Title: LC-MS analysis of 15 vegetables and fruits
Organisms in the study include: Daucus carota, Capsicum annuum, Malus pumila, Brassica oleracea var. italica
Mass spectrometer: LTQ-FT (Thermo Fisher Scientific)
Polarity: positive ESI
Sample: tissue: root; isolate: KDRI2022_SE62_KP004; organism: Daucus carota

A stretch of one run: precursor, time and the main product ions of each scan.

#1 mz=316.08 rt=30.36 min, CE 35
121.85	100
194.95	44

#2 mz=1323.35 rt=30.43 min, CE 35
867.07	100
573.11	94
1029.22	40
735.23	32
1191.16	20
447.10	10
419.15	5

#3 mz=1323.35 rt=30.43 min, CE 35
573.14	100
867.11	96
1029.15	40
735.13	30
868.13	29
574.24	18
1191.17	18
1030.12	12
447.11	9
736.13	8

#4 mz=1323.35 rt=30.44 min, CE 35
868.11	100
574.14	67
573.12	65
1030.21	46
867.14	45
736.12	27
1192.14	25
869.12	16
735.15	16
1029.23	14

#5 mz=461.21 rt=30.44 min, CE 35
242.06	100
443.35	31
313.46	24
425.13	7
331.17	7
452.02	6
452.73	6
314.30	6
261.33	6

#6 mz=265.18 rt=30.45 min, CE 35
247.01	100
220.10	80
178.03	67
237.10	41
195.01	30
223.37	22
205.96	21
219.08	21
177.40	17
204.87	16

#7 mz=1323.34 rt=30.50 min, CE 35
867.14	100
573.09	89
1029.11	43
735.17	28
868.26	24
1191.16	19
574.14	18
1030.12	10
447.15	9
736.17	7

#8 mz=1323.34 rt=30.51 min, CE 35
868.13	100
574.13	73
573.16	67
1030.14	48
867.16	44
736.13	28
1192.24	21
869.14	20
735.12	16
1029.14	13

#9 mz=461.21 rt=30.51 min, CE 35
242.10	100
443.33	20
394.69	13
313.75	9
399.25	8
337.26	6
331.32	5
451.84	5
433.06	4
201.03	4

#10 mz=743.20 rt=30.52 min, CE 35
287.11	100
449.27	21
581.17	11
431.12	9

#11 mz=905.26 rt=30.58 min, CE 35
287.10	100
743.14	44
887.20	34
449.14	25
431.10	19

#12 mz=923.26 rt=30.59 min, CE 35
629.14	100
467.21	63
611.25	22
449.19	18
287.12	14
761.12	14
766.90	9
905.34	8
575.15	5
791.35	5

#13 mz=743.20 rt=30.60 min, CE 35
287.06	100
449.14	30
431.18	9
581.07	6

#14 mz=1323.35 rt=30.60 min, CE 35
868.13	100
573.12	75
574.17	74
867.12	50
1030.15	46
1192.18	25
736.10	25
869.15	18
1029.28	17
735.15	16

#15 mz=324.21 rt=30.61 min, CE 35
268.16	100

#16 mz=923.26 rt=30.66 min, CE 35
467.24	100
629.11	99
760.89	25
611.25	19
449.19	18
287.13	11
791.61	6
593.35	4

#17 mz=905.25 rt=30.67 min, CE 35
287.06	100
743.12	85
449.20	12
887.14	6

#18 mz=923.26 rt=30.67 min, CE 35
629.27	100
467.16	81
630.32	46
468.25	36
287.08	22
611.33	22
612.25	17
776.42	16
450.05	14
449.24	13

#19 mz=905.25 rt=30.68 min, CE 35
287.03	100
743.16	60
744.12	27
288.07	18
449.08	13
887.17	4

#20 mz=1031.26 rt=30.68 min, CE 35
575.18	100
423.23	15
329.13	6
557.18	6

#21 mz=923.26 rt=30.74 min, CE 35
467.13	100
629.17	79
449.13	27
611.05	21
287.11	19
761.13	16
407.28	8
467.77	8
767.12	5

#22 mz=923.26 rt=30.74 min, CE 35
630.22	100
467.20	88
629.31	71
468.29	60
449.07	34
612.28	22
287.37	19
450.27	17
611.11	15
894.02	14

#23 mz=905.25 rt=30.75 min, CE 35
287.06	100
743.20	78
449.08	10

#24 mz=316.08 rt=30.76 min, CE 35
121.82	100
194.97	40

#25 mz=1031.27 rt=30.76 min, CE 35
575.13	100
423.14	16
329.12	7
557.21	6
435.15	4

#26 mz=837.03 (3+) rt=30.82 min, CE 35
947.65	100
946.96	84
799.53	19
938.26	18
599.05	16
1097.67	13
1040.32	12
1168.23	11
825.28	11
732.19	10

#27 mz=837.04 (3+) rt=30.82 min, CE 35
946.95	100
947.57	62
799.60	18
938.16	15
825.29	15
996.74	14
1097.69	14
732.31	13
599.08	12
1040.28	11

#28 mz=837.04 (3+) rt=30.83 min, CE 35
946.97	100
947.65	95
799.64	25
500.09	12
948.50	11
825.50	11
756.38	11
996.79	10
599.11	10
1040.23	10

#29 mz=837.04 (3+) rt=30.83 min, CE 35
947.18	100
948.15	35
799.72	15
825.45	12
694.08	9
732.41	8
500.05	8
1040.27	8
599.07	7
631.85	7

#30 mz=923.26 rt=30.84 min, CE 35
467.12	100
468.19	50
629.28	32
287.07	23
630.16	23
449.19	16
450.29	8
407.03	7
287.96	7

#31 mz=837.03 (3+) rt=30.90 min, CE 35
947.23	100
948.08	15
825.49	10
799.46	9
938.18	9
599.09	8
1040.68	7
756.34	6
500.09	6
997.11	6

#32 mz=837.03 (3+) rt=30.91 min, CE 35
947.13	100
799.63	10
825.36	10
996.75	9
1040.14	8
756.38	8
1097.78	7
693.87	7
500.06	7
937.95	7

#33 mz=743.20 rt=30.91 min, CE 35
287.05	100
288.14	13
449.10	11
581.11	5

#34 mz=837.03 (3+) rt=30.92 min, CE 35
947.61	100
946.92	75
799.54	19
825.46	17
938.25	16
1040.34	14
732.27	13
599.05	13
800.21	12
756.34	11

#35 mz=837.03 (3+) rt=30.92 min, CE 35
947.20	100
948.18	32
825.35	13
799.58	9
938.23	9
756.38	8
693.97	8
996.64	7
732.18	7
1040.34	7

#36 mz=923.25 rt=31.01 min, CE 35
467.09	100
449.16	18
287.05	16
407.04	5
313.11	4

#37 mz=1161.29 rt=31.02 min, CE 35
867.09	100
573.15	55
735.10	18
1029.11	5

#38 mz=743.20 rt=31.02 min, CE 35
287.02	100
449.16	13
581.19	5

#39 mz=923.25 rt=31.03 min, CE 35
467.12	100
468.15	23
287.09	17
449.16	16
407.13	6

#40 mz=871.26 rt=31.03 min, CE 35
415.16	100
398.16	38

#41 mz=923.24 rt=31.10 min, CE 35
467.10	100
449.20	17
287.01	15
407.12	5

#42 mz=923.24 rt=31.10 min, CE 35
467.13	100
468.11	19
287.05	17
449.15	16
407.11	6
313.08	4

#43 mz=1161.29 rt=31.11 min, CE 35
867.07	100
573.12	53
735.12	19
1029.17	5

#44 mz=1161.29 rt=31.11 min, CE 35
867.10	100
573.14	51
868.11	28
735.13	17
574.19	11
1029.05	5
736.23	4

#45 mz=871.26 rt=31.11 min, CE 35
415.18	100
398.12	36

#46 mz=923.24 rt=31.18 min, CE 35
467.13	100
449.16	16
287.05	16
313.08	4

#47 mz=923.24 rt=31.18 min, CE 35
467.12	100
468.13	22
287.05	16
449.15	15
407.13	5
313.04	4

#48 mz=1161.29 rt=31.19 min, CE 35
867.08	100
573.12	57
735.13	20
1029.11	6

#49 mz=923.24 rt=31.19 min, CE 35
468.16	100
467.13	68
469.14	45
287.05	18
449.15	12
450.15	12
288.04	11
451.16	8
312.99	4
407.13	4

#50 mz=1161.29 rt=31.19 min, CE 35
867.10	100
573.12	51
868.13	34
735.18	16
574.18	15
1029.13	5
736.23	5

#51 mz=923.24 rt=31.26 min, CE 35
468.15	100
467.12	85
469.13	51
287.06	20
450.14	16
288.04	15
449.15	15
451.16	9
408.16	6
313.03	5

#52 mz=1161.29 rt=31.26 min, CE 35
867.10	100
573.12	50
868.23	32
735.14	16
574.15	13
1029.14	6
736.17	5

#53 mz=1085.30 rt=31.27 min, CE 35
467.11	100
449.19	16
407.11	5

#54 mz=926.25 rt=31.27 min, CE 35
468.14	100
469.11	99
467.11	83
287.06	23
288.05	17
450.16	16
451.15	16
470.12	14
449.17	13
289.09	9

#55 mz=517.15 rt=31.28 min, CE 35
162.88	100
324.77	52
307.03	7

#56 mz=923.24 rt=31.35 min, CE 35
468.14	100
467.11	82
469.12	33
287.04	21
450.12	20
449.12	14
288.07	13
408.12	5
407.11	4
451.10	4

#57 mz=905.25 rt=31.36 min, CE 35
287.01	100
743.25	7

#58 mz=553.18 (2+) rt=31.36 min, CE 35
931.22	100
175.01	12

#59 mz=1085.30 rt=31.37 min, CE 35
467.10	100
449.13	14
407.07	4

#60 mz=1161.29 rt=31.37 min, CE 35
868.13	100
867.28	41
574.14	37
573.13	31
869.12	22
736.12	14
1030.10	7
735.09	7
575.19	6

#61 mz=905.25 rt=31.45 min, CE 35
287.06	100
743.29	6

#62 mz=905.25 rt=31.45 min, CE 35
287.00	100
288.10	16
743.14	6

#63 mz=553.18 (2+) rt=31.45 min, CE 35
931.29	100
175.03	14

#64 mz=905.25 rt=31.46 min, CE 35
287.04	100
288.05	62
744.19	8
289.13	8

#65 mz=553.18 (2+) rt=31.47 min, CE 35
931.19	100
174.99	12
932.27	6

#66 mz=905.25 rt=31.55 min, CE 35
287.03	100
743.14	6

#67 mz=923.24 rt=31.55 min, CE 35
467.10	100
449.16	17
287.11	16
407.10	5
313.13	4

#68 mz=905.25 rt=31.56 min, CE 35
287.06	100
288.08	14
743.13	6

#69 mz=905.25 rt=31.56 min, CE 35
287.05	100
288.06	58
289.07	11
744.12	7

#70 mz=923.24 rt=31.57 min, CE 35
467.10	100
468.12	23
287.01	17
449.14	14
407.09	5
313.09	4

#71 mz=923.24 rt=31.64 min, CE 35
467.11	100
287.10	16
449.14	16
407.21	5

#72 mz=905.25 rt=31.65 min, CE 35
287.03	100
288.10	15
743.14	7

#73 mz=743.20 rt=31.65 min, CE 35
287.03	100

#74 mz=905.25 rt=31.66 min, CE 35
287.02	100
288.05	62
289.11	15
744.19	6
745.19	6

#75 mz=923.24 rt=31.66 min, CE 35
467.13	100
468.14	31
287.07	18
449.15	16
407.12	6
450.23	4

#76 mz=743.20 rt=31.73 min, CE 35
287.05	100

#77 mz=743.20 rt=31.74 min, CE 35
287.03	100
288.05	13

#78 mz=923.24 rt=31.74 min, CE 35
467.12	100
449.11	17
287.02	17
407.10	5
313.10	4

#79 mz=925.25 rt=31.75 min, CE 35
468.13	100
467.14	78
469.18	29
287.08	20
450.10	19
288.12	13
449.11	12
451.15	6
313.18	5
407.24	5

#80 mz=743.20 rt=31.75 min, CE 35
287.07	100
288.07	71
289.04	22

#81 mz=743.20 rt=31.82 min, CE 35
287.02	100

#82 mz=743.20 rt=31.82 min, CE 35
287.05	100
288.06	14

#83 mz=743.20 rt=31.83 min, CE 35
287.09	100
288.04	84
289.06	10

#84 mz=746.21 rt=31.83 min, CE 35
287.06	100
288.05	76
289.03	55
290.04	4

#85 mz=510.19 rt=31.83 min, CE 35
466.13	100
363.15	34
448.05	29
381.02	8

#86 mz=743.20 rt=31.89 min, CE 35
287.05	100
288.06	11

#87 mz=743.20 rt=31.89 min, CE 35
287.05	100
288.08	76
289.04	10

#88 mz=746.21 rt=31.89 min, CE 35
287.07	100
288.08	78
289.05	54
290.07	5

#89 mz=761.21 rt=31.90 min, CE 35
467.16	100
743.19	60
449.27	19
645.80	17
581.14	15
685.28	14
287.08	13
303.21	9
628.10	9
630.97	9

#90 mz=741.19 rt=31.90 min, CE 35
257.10	100

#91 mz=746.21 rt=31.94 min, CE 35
287.04	100
288.08	81
289.05	56

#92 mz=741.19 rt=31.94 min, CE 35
666.10	100
284.97	64
256.82	42

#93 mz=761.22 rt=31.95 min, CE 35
467.09	100
743.31	24
685.29	21
287.24	18
449.12	17
554.29	14
748.56	13
742.18	12
331.71	11
303.05	10

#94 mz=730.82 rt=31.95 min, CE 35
656.50	100
601.54	83
287.30	27
558.31	17

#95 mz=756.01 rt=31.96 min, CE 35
473.15	100
474.10	45
743.26	40
747.11	37
585.34	32
287.01	31
556.47	25
745.28	24
338.87	17
271.10	17

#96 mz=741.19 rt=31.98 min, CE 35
447.10	100
284.97	76

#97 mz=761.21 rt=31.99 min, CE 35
467.24	100
287.02	19
743.35	17
581.38	16
303.12	13
742.51	12
288.16	8
583.79	7
716.85	7
668.08	7

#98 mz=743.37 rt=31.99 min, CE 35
287.00	100

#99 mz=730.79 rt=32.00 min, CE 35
670.21	100
637.43	41
704.39	22

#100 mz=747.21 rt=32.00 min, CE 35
288.08	100
287.06	95
289.03	72
290.08	29

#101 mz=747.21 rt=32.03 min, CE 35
288.05	100
286.98	83
289.09	66
290.03	33

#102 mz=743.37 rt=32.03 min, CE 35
287.03	100

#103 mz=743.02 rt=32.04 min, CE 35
287.02	100

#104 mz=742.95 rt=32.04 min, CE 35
287.11	100

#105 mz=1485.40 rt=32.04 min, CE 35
1029.30	100
1028.29	17
1352.12	11
571.16	10
573.15	8
572.14	7
1027.19	6
867.13	5
1353.22	5
1322.25	4

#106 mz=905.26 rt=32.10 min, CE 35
287.02	100

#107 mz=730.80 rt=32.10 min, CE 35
688.43	100

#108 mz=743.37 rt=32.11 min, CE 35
287.02	100

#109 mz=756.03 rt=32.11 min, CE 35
742.91	100
299.12	98
461.10	79
744.06	76
737.22	55
652.75	46
727.94	36
585.42	27
328.19	26
491.30	22

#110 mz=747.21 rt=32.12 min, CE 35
288.06	100
287.06	89
289.06	69
290.07	36

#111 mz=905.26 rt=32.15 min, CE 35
287.04	100

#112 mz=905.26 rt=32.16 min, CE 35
287.04	100
288.02	10

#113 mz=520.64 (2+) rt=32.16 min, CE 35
919.14	100
743.23	65
176.92	52
581.10	40
297.94	6
287.17	6
339.08	5
274.23	4

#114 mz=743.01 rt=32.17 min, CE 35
287.04	100

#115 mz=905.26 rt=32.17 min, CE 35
287.06	100
288.07	62
289.06	13

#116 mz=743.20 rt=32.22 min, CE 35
287.03	100

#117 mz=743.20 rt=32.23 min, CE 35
287.00	100
288.12	13

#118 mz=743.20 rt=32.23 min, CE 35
287.06	100
288.02	88
289.04	9
